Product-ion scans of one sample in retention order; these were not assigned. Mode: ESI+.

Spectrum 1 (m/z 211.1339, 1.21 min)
81.033; 7 / 85.068; 11 / 86.091; 13 / 103.053; 8 / 110.070; 20 / 120.080; 100 / 121.085; 19 / 132.082; 6 / 138.124; 21 / 153.064; 16 / 155.155; 6 / 157.109; 41 / 166.087; 25 / 169.131; 9 / 183.150; 25 / 189.023; 7 / 194.114; 7 / 196.063; 8

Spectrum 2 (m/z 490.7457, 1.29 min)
84.080; 4 / 110.070; 10 / 116.070; 12 / 120.079; 4 / 129.101; 7 / 182.044; 3 / 217.133; 5 / 229.154; 5 / 244.128; 6 / 245.129; 6 / 247.107; 3 / 261.123; 6 / 303.155; 3 / 341.181; 4 / 360.687; 100 / 361.189; 41 / 361.688; 9 / 488.247; 6

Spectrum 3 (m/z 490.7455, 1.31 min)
84.080; 4 / 110.071; 9 / 116.070; 12 / 120.080; 2 / 129.102; 8 / 217.133; 3 / 229.156; 6 / 244.130; 5 / 245.130; 5 / 261.126; 4 / 341.180; 5 / 360.688; 100 / 361.190; 43 / 361.691; 10 / 488.252; 4

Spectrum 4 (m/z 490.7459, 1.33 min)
84.080; 3 / 110.071; 8 / 116.069; 13 / 120.080; 4 / 129.102; 8 / 217.134; 3 / 229.154; 6 / 244.128; 5 / 245.129; 5 / 261.123; 4 / 303.159; 3 / 341.185; 5 / 360.688; 100 / 361.189; 40 / 361.690; 10 / 488.251; 3

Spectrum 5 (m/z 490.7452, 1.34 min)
84.044; 3 / 84.080; 4 / 110.070; 9 / 116.070; 12 / 120.079; 4 / 129.102; 9 / 176.118; 3 / 217.133; 4 / 226.117; 2 / 229.155; 5 / 244.128; 7 / 245.128; 4 / 261.125; 4 / 341.181; 5 / 360.687; 100 / 361.190; 39 / 361.690; 9 / 488.250; 3

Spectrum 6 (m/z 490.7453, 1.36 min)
84.081; 4 / 86.095; 2 / 110.071; 10 / 116.070; 16 / 129.101; 10 / 176.118; 2 / 182.046; 2 / 217.135; 3 / 226.118; 3 / 229.154; 6 / 244.129; 4 / 245.129; 4 / 261.124; 4 / 341.182; 4 / 360.687; 100 / 361.188; 43 / 361.689; 10 / 488.250; 2

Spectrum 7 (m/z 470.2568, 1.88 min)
86.096; 4 / 110.069; 3 / 123.090; 3 / 129.103; 3 / 130.050; 4 / 147.076; 11 / 151.087; 7 / 153.139; 4 / 171.095; 3 / 181.132; 26 / 199.092; 7 / 209.127; 11 / 227.087; 12 / 244.129; 100 / 245.130; 15 / 249.100; 3 / 452.248; 6 / 468.278; 3

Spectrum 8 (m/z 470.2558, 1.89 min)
86.095; 6 / 123.090; 6 / 128.073; 4 / 130.048; 5 / 147.076; 8 / 151.086; 6 / 153.138; 4 / 181.133; 34 / 182.138; 4 / 199.090; 11 / 209.128; 12 / 227.085; 16 / 229.155; 4 / 244.129; 100 / 245.133; 11 / 249.099; 3 / 452.248; 7 / 468.285; 4

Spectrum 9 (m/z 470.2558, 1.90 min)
82.064; 3 / 84.080; 3 / 110.072; 4 / 123.090; 3 / 130.049; 4 / 147.075; 10 / 151.088; 7 / 153.138; 6 / 181.133; 31 / 182.135; 5 / 199.090; 6 / 209.128; 12 / 227.084; 11 / 229.156; 4 / 244.128; 100 / 245.132; 8 / 452.246; 7 / 468.282; 3

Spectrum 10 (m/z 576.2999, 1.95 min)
110.070; 30 / 120.079; 10 / 155.092; 23 / 217.118; 41 / 235.119; 24 / 245.127; 15 / 249.099; 11 / 266.123; 29 / 314.170; 100 / 315.171; 18 / 331.161; 16 / 363.178; 15 / 419.718; 30 / 420.222; 15 / 428.212; 18 / 468.245; 13 / 573.316; 8 / 576.298; 49

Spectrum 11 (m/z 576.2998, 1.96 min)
110.071; 26 / 120.080; 10 / 155.092; 20 / 217.118; 33 / 235.118; 23 / 245.129; 13 / 249.098; 8 / 266.124; 28 / 314.171; 100 / 315.172; 19 / 331.161; 11 / 363.177; 15 / 419.720; 28 / 420.222; 14 / 428.212; 17 / 468.243; 14 / 573.315; 9 / 576.299; 55

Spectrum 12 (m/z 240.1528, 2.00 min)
83.063; 8 / 84.041; 19 / 86.096; 73 / 87.101; 11 / 110.069; 100 / 111.075; 18 / 116.064; 8 / 138.048; 8 / 138.069; 8 / 166.062; 30 / 178.140; 14 / 207.127; 7 / 223.155; 25 / 225.162; 8 / 229.151; 11 / 234.124; 16 / 235.110; 11 / 237.138; 8

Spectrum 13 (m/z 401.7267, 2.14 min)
84.080; 40 / 129.102; 18 / 130.050; 14 / 136.075; 22 / 147.076; 34 / 155.118; 6 / 181.133; 10 / 182.129; 5 / 183.149; 6 / 200.138; 5 / 227.103; 16 / 233.129; 7 / 244.129; 100 / 245.131; 12 / 261.123; 9 / 281.198; 8 / 299.208; 26 / 396.262; 12

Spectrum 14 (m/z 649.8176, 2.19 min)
110.070; 15 / 193.108; 11 / 207.123; 11 / 217.117; 46 / 221.103; 29 / 235.118; 18 / 266.123; 10 / 285.101; 25 / 310.142; 8 / 314.170; 100 / 315.173; 14 / 349.160; 13 / 363.176; 13 / 413.160; 19 / 493.235; 20 / 493.737; 10 / 541.762; 14 / 649.818; 85

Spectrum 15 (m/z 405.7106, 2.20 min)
84.044; 4 / 84.080; 5 / 91.053; 10 / 119.048; 10 / 120.080; 6 / 129.101; 16 / 130.049; 6 / 136.075; 100 / 137.078; 8 / 147.043; 11 / 147.075; 12 / 181.097; 13 / 239.150; 4 / 244.128; 38 / 292.128; 6 / 391.198; 7 / 397.197; 4 / 405.710; 5

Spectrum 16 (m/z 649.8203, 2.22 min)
110.071; 23 / 155.093; 10 / 217.118; 62 / 221.103; 34 / 235.119; 25 / 266.124; 15 / 285.100; 24 / 310.142; 13 / 314.171; 100 / 315.174; 18 / 349.163; 14 / 363.179; 17 / 391.174; 10 / 413.160; 18 / 493.235; 22 / 493.738; 10 / 541.767; 12 / 649.819; 70

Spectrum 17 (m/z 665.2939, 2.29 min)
86.093; 13 / 136.071; 21 / 183.107; 4 / 201.117; 15 / 203.096; 100 / 204.098; 9 / 229.111; 44 / 230.115; 5 / 300.146; 32 / 301.148; 4 / 366.154; 8 / 435.211; 25 / 436.214; 6 / 463.205; 27 / 464.207; 6 / 662.803; 18 / 663.303; 11 / 665.293; 21

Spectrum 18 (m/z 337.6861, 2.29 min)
84.041; 9 / 84.078; 12 / 110.068; 6 / 116.066; 20 / 129.098; 7 / 130.045; 14 / 136.071; 22 / 143.113; 71 / 144.116; 5 / 147.071; 21 / 171.106; 16 / 227.094; 9 / 233.121; 24 / 244.121; 100 / 245.125; 10 / 261.115; 17 / 268.158; 5 / 299.199; 7

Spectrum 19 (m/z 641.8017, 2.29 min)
110.067; 19 / 155.088; 9 / 166.055; 13 / 217.111; 50 / 235.111; 18 / 244.122; 15 / 252.072; 10 / 266.116; 15 / 269.097; 41 / 314.162; 100 / 315.162; 14 / 328.213; 14 / 363.168; 16 / 397.154; 23 / 485.223; 18 / 485.725; 11 / 533.752; 12 / 641.802; 74

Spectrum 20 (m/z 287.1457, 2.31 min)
86.092; 2 / 112.080; 11 / 113.064; 5 / 116.064; 100 / 117.067; 6 / 120.074; 12 / 127.079; 13 / 142.090; 38 / 155.073; 5 / 156.086; 6 / 157.099; 5 / 169.099; 13 / 186.124; 16 / 197.092; 6 / 214.118; 64 / 215.120; 6 / 217.122; 3

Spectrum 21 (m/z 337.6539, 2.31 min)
84.037; 8 / 115.078; 3 / 130.039; 17 / 136.065; 13 / 143.107; 75 / 144.109; 4 / 147.065; 22 / 171.099; 16 / 227.086; 12 / 233.111; 22 / 234.115; 2 / 244.110; 100 / 245.113; 9 / 261.104; 15 / 268.146; 4 / 330.155; 2

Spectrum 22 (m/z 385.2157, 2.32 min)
86.089; 8 / 127.077; 17 / 155.070; 15 / 169.120; 4 / 171.100; 3 / 215.123; 100 / 216.126; 9 / 268.146; 6 / 272.140; 36 / 273.143; 4 / 339.214; 3 / 385.216; 11

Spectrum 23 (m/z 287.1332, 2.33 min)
86.087; 6 / 110.059; 4 / 112.076; 15 / 113.058; 4 / 116.059; 100 / 117.061; 4 / 120.068; 13 / 127.073; 13 / 142.083; 30 / 155.067; 8 / 156.080; 5 / 157.092; 4 / 169.092; 13 / 186.116; 15 / 197.083; 6 / 214.108; 59 / 215.113; 5 / 217.111; 3

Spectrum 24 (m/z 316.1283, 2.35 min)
84.034; 15 / 84.071; 17 / 86.085; 19 / 104.041; 17 / 110.056; 9 / 112.074; 19 / 120.066; 27 / 129.085; 32 / 130.031; 13 / 183.102; 12 / 188.074; 18 / 200.125; 19 / 213.061; 14 / 227.085; 11 / 229.127; 19 / 255.078; 9 / 272.104; 100 / 273.108; 12

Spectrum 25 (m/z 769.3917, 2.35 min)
127.070; 7 / 155.063; 11 / 169.112; 3 / 214.062; 3 / 215.113; 59 / 216.116; 6 / 268.132; 3 / 272.129; 19 / 280.085; 5 / 341.109; 3 / 359.116; 3 / 385.199; 100 / 386.203; 20 / 712.235; 3 / 730.238; 6 / 748.251; 3 / 766.262; 8 / 767.268; 5

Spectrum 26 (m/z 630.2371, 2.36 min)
84.068; 5 / 120.063; 7 / 129.083; 21 / 130.031; 6 / 147.055; 22 / 217.092; 3 / 222.092; 3 / 227.073; 7 / 240.101; 8 / 244.095; 68 / 245.096; 8 / 304.123; 4 / 341.135; 4 / 369.140; 4 / 387.150; 3 / 391.143; 7 / 627.283; 5 / 630.237; 100

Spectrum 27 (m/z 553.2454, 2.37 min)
86.082; 4 / 120.061; 5 / 130.028; 7 / 136.054; 5 / 147.052; 18 / 169.106; 4 / 183.119; 12 / 211.110; 14 / 227.065; 4 / 244.090; 100 / 245.076; 22 / 246.078; 2 / 310.163; 6 / 343.142; 6 / 440.179; 4 / 553.245; 69

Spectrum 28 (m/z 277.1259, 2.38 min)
84.030; 22 / 84.066; 6 / 86.082; 100 / 98.043; 5 / 115.068; 4 / 120.060; 8 / 130.028; 24 / 136.054; 5 / 147.052; 13 / 166.060; 5 / 169.105; 13 / 183.119; 19 / 190.108; 4 / 197.098; 9 / 211.109; 44 / 212.114; 7 / 227.066; 13 / 244.092; 38

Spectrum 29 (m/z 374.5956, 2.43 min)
84.024; 10 / 84.059; 10 / 86.074; 9 / 104.026; 9 / 116.041; 18 / 120.051; 10 / 129.070; 8 / 130.054; 6 / 147.075; 16 / 167.040; 73 / 168.042; 6 / 185.046; 35 / 215.030; 9 / 217.080; 22 / 233.037; 38 / 244.105; 100 / 245.070; 13 / 245.093; 13

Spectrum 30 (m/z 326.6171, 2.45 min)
84.021; 6 / 86.073; 33 / 115.055; 3 / 130.014; 13 / 147.036; 23 / 169.088; 22 / 183.099; 3 / 185.115; 43 / 186.117; 4 / 191.095; 5 / 197.075; 16 / 198.075; 3 / 211.087; 4 / 213.102; 17 / 227.041; 15 / 244.063; 100 / 245.066; 11 / 310.130; 15

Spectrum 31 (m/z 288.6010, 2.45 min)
83.038; 3 / 86.073; 27 / 93.019; 2 / 95.034; 3 / 110.041; 100 / 111.044; 6 / 116.039; 80 / 117.041; 4 / 138.028; 3 / 161.065; 4 / 178.085; 25 / 179.089; 3 / 183.100; 3 / 206.074; 3 / 223.095; 45 / 224.098; 5 / 251.082; 56 / 252.085; 8

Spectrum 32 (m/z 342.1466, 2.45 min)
86.073; 13 / 183.101; 8 / 199.128; 3 / 211.087; 11 / 229.093; 100 / 230.095; 10 / 342.146; 20

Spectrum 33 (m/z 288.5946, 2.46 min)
83.035; 3 / 86.071; 25 / 93.017; 2 / 95.032; 3 / 110.039; 100 / 111.041; 6 / 116.036; 77 / 117.039; 4 / 138.025; 3 / 161.062; 4 / 178.082; 26 / 179.085; 3 / 183.096; 3 / 206.069; 3 / 223.090; 42 / 224.092; 5 / 251.078; 49 / 252.080; 5

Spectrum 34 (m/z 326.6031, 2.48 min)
84.017; 8 / 86.069; 40 / 128.066; 17 / 130.009; 13 / 147.030; 24 / 169.080; 21 / 185.107; 42 / 186.111; 6 / 191.086; 4 / 197.067; 17 / 211.078; 5 / 213.056; 4 / 213.092; 17 / 217.051; 4 / 227.032; 16 / 244.053; 100 / 245.055; 8 / 310.115; 15

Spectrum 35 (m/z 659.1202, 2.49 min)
120.040; 6 / 141.054; 2 / 143.069; 5 / 169.040; 4 / 171.056; 5 / 217.061; 22 / 218.063; 3 / 245.032; 100 / 246.035; 11 / 268.076; 9 / 387.110; 8 / 392.051; 4 / 415.096; 15 / 416.099; 3 / 489.071; 54 / 490.074; 14 / 560.084; 4 / 659.121; 23

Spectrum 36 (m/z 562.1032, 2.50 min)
104.017; 15 / 130.043; 11 / 141.017; 3 / 157.043; 3 / 175.049; 8 / 185.030; 12 / 203.035; 8 / 229.078; 100 / 230.036; 2 / 230.081; 12 / 316.027; 9 / 334.031; 2 / 360.076; 15 / 361.076; 3 / 562.103; 3

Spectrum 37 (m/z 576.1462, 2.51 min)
86.066; 6 / 110.032; 54 / 116.029; 15 / 138.017; 6 / 178.070; 41 / 183.084; 38 / 211.069; 39 / 223.076; 54 / 224.079; 7 / 229.073; 15 / 244.043; 23 / 251.061; 70 / 252.064; 9 / 326.092; 70 / 327.094; 12 / 461.123; 26 / 462.127; 6 / 576.146; 100

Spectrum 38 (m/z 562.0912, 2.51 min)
86.065; 3 / 104.015; 16 / 120.038; 2 / 130.040; 11 / 141.015; 3 / 157.041; 3 / 175.044; 7 / 183.084; 3 / 185.026; 12 / 203.030; 8 / 226.038; 3 / 229.073; 100 / 230.032; 4 / 230.075; 10 / 316.021; 10 / 360.067; 13 / 361.070; 2 / 562.094; 3

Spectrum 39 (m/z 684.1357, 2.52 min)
86.063; 17 / 155.023; 5 / 169.044; 14 / 197.029; 8 / 215.058; 30 / 229.069; 13 / 230.027; 100 / 231.029; 10 / 243.042; 46 / 244.044; 6 / 329.058; 7 / 356.084; 30 / 413.074; 9 / 427.130; 7 / 455.116; 33 / 456.119; 8 / 573.099; 6 / 684.136; 19

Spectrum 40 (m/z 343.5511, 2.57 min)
86.058; 17 / 112.037; 19 / 116.018; 11 / 120.027; 15 / 127.030; 13 / 140.017; 7 / 142.035; 43 / 142.060; 7 / 155.013; 15 / 156.025; 21 / 169.033; 24 / 183.067; 9 / 186.052; 20 / 197.017; 10 / 214.035; 47 / 229.054; 100 / 230.058; 8 / 311.045; 9

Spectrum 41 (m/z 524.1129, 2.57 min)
86.058; 11 / 116.019; 24 / 169.059; 63 / 170.061; 6 / 185.083; 18 / 197.041; 100 / 198.044; 9 / 213.065; 21 / 215.045; 8 / 310.076; 34 / 311.078; 6 / 312.054; 89 / 313.057; 15 / 326.063; 6 / 381.116; 11 / 409.100; 27 / 410.103; 7 / 524.106; 7

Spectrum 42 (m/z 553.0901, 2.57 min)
86.058; 6 / 141.039; 3 / 155.049; 5 / 183.031; 3 / 200.051; 14 / 228.034; 8 / 229.054; 33 / 230.055; 3 / 325.043; 5 / 326.064; 100 / 327.066; 17 / 553.090; 4

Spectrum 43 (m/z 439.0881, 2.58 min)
86.056; 28 / 98.014; 3 / 116.016; 16 / 125.996; 3 / 183.064; 44 / 184.066; 4 / 211.046; 100 / 212.049; 10 / 229.049; 37 / 230.051; 3 / 296.097; 4 / 324.078; 53 / 325.081; 10 / 326.057; 32 / 327.059; 5 / 439.088; 64

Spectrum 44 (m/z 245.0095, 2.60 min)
91.010; 1 / 98.012; 10 / 103.002; 2 / 120.022; 60 / 121.025; 4 / 125.010; 2 / 130.985; 2 / 137.005; 1 / 148.002; 2 / 152.992; 5 / 153.998; 43 / 155.002; 2 / 172.028; 8 / 200.008; 1 / 217.029; 8 / 218.033; 1 / 245.009; 100

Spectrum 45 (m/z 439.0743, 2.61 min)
86.053; 47 / 98.011; 7 / 116.013; 26 / 155.005; 4 / 183.058; 55 / 184.062; 5 / 185.072; 4 / 211.040; 100 / 212.041; 12 / 213.054; 6 / 229.041; 42 / 230.044; 4 / 296.088; 4 / 324.068; 54 / 325.071; 9 / 326.046; 34 / 327.047; 5 / 439.074; 75

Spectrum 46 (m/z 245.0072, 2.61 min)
86.054; 2 / 91.010; 1 / 98.011; 14 / 103.003; 2 / 111.972; 1 / 120.021; 54 / 121.022; 3 / 125.008; 1 / 126.017; 2 / 130.983; 4 / 148.003; 2 / 152.989; 6 / 153.997; 43 / 154.999; 4 / 172.026; 6 / 200.003; 1 / 217.026; 9 / 245.007; 100

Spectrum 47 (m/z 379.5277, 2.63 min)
84.004; 35 / 102.006; 52 / 118.030; 94 / 120.023; 67 / 141.035; 16 / 143.049; 60 / 169.016; 15 / 171.031; 43 / 183.026; 19 / 199.013; 32 / 217.031; 100 / 219.045; 15 / 226.994; 50 / 229.010; 36 / 245.011; 74 / 268.038; 56 / 326.017; 18 / 344.018; 74

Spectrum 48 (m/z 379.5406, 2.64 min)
84.007; 32 / 102.009; 50 / 118.033; 100 / 120.027; 47 / 141.040; 17 / 143.054; 62 / 169.022; 15 / 171.037; 44 / 183.031; 19 / 199.020; 30 / 217.037; 94 / 227.003; 63 / 229.017; 39 / 245.021; 76 / 268.047; 55 / 326.027; 19 / 344.030; 74 / 345.034; 18

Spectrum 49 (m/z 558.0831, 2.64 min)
125.998; 2 / 171.073; 4 / 199.056; 3 / 263.023; 27 / 264.025; 5 / 360.033; 100 / 361.036; 21 / 362.037; 2

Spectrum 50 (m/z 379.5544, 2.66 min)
84.010; 22 / 102.013; 50 / 118.038; 100 / 120.032; 66 / 141.044; 15 / 143.059; 66 / 171.042; 56 / 183.039; 19 / 199.027; 35 / 217.046; 100 / 218.049; 15 / 227.010; 54 / 229.026; 41 / 245.030; 94 / 246.030; 14 / 268.057; 58 / 326.040; 22 / 344.043; 86

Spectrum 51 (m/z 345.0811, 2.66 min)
86.061; 25 / 110.026; 100 / 111.029; 7 / 116.023; 38 / 138.009; 5 / 165.992; 8 / 178.061; 29 / 183.075; 6 / 206.047; 4 / 223.064; 45 / 224.069; 7 / 227.083; 5 / 229.060; 55 / 230.064; 9 / 234.027; 4 / 251.049; 82 / 252.052; 11 / 330.057; 4

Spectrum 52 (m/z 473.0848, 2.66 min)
86.062; 4 / 116.023; 2 / 120.031; 7 / 217.046; 15 / 229.062; 100 / 230.064; 11 / 245.029; 14 / 376.070; 9 / 473.084; 8

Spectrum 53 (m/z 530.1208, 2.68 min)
120.040; 5 / 127.044; 18 / 155.029; 21 / 229.078; 100 / 230.080; 12 / 274.063; 3 / 284.044; 3 / 302.049; 11 / 376.098; 7 / 399.069; 3 / 530.121; 14

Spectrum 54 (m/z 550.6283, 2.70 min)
120.044; 6 / 127.048; 6 / 133.021; 6 / 136.035; 36 / 155.035; 23 / 183.094; 13 / 213.023; 11 / 217.069; 16 / 230.045; 100 / 231.047; 10 / 235.074; 16 / 240.100; 5 / 245.056; 11 / 252.060; 5 / 263.061; 8 / 337.124; 12 / 365.109; 18 / 399.084; 4

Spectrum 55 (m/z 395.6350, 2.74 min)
86.080; 60 / 110.050; 21 / 120.056; 53 / 121.061; 18 / 127.062; 25 / 136.048; 100 / 144.054; 25 / 145.048; 35 / 155.051; 31 / 156.050; 20 / 203.043; 22 / 217.057; 49 / 217.087; 35 / 229.055; 35 / 229.110; 91 / 233.080; 21 / 245.085; 33 / 261.074; 20

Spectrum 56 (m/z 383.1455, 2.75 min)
86.079; 29 / 110.051; 12 / 116.048; 100 / 119.038; 14 / 120.032; 9 / 120.057; 7 / 134.045; 16 / 136.058; 18 / 150.061; 12 / 185.131; 8 / 229.111; 10 / 244.084; 9 / 255.113; 22 / 256.113; 11 / 275.098; 8 / 299.091; 42 / 300.096; 8 / 381.144; 7

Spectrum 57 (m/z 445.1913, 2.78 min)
86.085; 11 / 120.066; 13 / 127.071; 17 / 136.059; 100 / 137.062; 11 / 155.062; 18 / 217.108; 26 / 229.127; 55 / 230.133; 8 / 235.116; 59 / 236.120; 9 / 245.100; 19 / 263.108; 19 / 286.142; 16 / 383.184; 60 / 384.186; 13 / 399.154; 34 / 400.158; 8

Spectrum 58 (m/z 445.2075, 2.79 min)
119.038; 6 / 120.071; 11 / 127.075; 12 / 136.064; 100 / 137.067; 8 / 155.068; 18 / 217.115; 27 / 229.136; 56 / 230.138; 9 / 235.125; 55 / 236.129; 10 / 245.108; 20 / 263.116; 16 / 286.153; 12 / 383.197; 52 / 384.199; 10 / 399.170; 27 / 400.173; 6

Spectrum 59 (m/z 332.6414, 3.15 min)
86.096; 34 / 94.064; 30 / 120.080; 73 / 155.028; 41 / 160.053; 51 / 166.088; 34 / 178.060; 100 / 188.042; 65 / 188.145; 32 / 201.126; 45 / 206.052; 79 / 261.035; 38 / 270.122; 42 / 273.132; 89 / 311.082; 40 / 319.147; 46 / 327.962; 39 / 329.096; 62

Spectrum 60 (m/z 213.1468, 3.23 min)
84.959; 11 / 86.098; 8 / 113.058; 6 / 115.075; 6 / 124.112; 5 / 138.125; 5 / 139.139; 6 / 147.946; 6 / 153.047; 5 / 170.079; 7 / 174.091; 5 / 178.054; 6 / 186.075; 8 / 188.070; 5 / 190.061; 6 / 199.064; 5 / 211.159; 8 / 213.146; 100

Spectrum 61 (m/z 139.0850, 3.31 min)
95.057; 5 / 99.086; 11 / 109.078; 11 / 121.074; 47 / 139.086; 100

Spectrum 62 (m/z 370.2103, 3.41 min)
86.095; 9 / 132.054; 4 / 160.048; 4 / 178.060; 41 / 179.066; 3 / 183.150; 15 / 188.043; 7 / 194.114; 3 / 206.055; 36 / 207.060; 3 / 211.141; 7 / 229.154; 66 / 230.159; 11 / 241.156; 3 / 273.133; 100 / 274.131; 8 / 301.130; 69 / 302.133; 18

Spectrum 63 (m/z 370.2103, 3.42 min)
86.097; 18 / 116.061; 3 / 132.105; 4 / 160.050; 8 / 178.061; 37 / 181.072; 3 / 183.148; 24 / 188.038; 4 / 206.055; 32 / 211.148; 4 / 212.143; 3 / 229.154; 73 / 230.158; 14 / 242.137; 4 / 273.134; 100 / 274.137; 13 / 301.131; 67 / 302.134; 15

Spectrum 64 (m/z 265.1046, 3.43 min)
120.081; 47 / 146.067; 53 / 153.100; 100 / 164.068; 78 / 172.075; 49 / 175.092; 55 / 184.017; 59 / 190.069; 45 / 208.161; 43 / 211.117; 59 / 221.085; 61 / 224.043; 45 / 225.079; 53 / 226.258; 80 / 232.099; 47 / 239.229; 51 / 245.137; 49 / 249.203; 71

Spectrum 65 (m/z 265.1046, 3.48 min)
82.070; 11 / 98.095; 9 / 107.085; 10 / 123.120; 13 / 154.942; 9 / 166.093; 13 / 169.120; 8 / 177.063; 11 / 177.105; 10 / 206.083; 9 / 207.099; 5 / 212.003; 9 / 230.145; 18 / 242.020; 6 / 265.107; 100

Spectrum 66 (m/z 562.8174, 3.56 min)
118.089; 55 / 120.079; 51 / 170.120; 25 / 171.151; 82 / 197.133; 24 / 200.145; 32 / 217.138; 28 / 227.101; 100 / 244.128; 41 / 292.171; 24 / 294.176; 25 / 342.186; 36 / 344.182; 87 / 360.184; 28 / 362.202; 33 / 391.244; 23 / 472.291; 21 / 486.275; 25

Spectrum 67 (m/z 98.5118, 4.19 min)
77.996; 8 / 87.003; 28 / 87.996; 10 / 90.948; 20 / 96.011; 100

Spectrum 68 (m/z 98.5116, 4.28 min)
77.999; 13 / 78.998; 12 / 87.004; 100 / 88.020; 35 / 96.009; 58 / 97.007; 25

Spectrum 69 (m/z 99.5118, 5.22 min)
79.001; 14 / 79.019; 39 / 83.047; 17 / 83.996; 20 / 87.003; 18 / 88.004; 26 / 92.947; 11 / 96.008; 14 / 97.010; 100 / 97.128; 14 / 98.005; 54

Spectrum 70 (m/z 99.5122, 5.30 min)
79.000; 8 / 88.006; 17 / 88.024; 29 / 96.008; 32 / 97.009; 100 / 97.027; 34

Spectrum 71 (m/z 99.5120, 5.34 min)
88.005; 26 / 92.949; 10 / 97.009; 100 / 98.006; 11

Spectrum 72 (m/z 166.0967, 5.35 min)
84.958; 15 / 119.953; 6 / 120.078; 16 / 124.085; 100 / 125.062; 11 / 125.092; 9 / 126.077; 7 / 144.000; 6 / 148.091; 9 / 166.099; 61

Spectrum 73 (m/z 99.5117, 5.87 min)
79.001; 12 / 80.975; 13 / 88.005; 67 / 93.002; 10 / 96.009; 12 / 97.008; 100 / 98.011; 21

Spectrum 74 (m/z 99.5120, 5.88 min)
88.006; 14 / 96.010; 9 / 97.009; 100 / 97.111; 9

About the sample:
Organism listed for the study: Escherichia coli
MS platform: maXis 4G
Run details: extract: solid-phase extraction, methanol eluate; material: culture supernatant; medium: tryptic soy broth
Data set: AMG Bloom Attack
MassIVE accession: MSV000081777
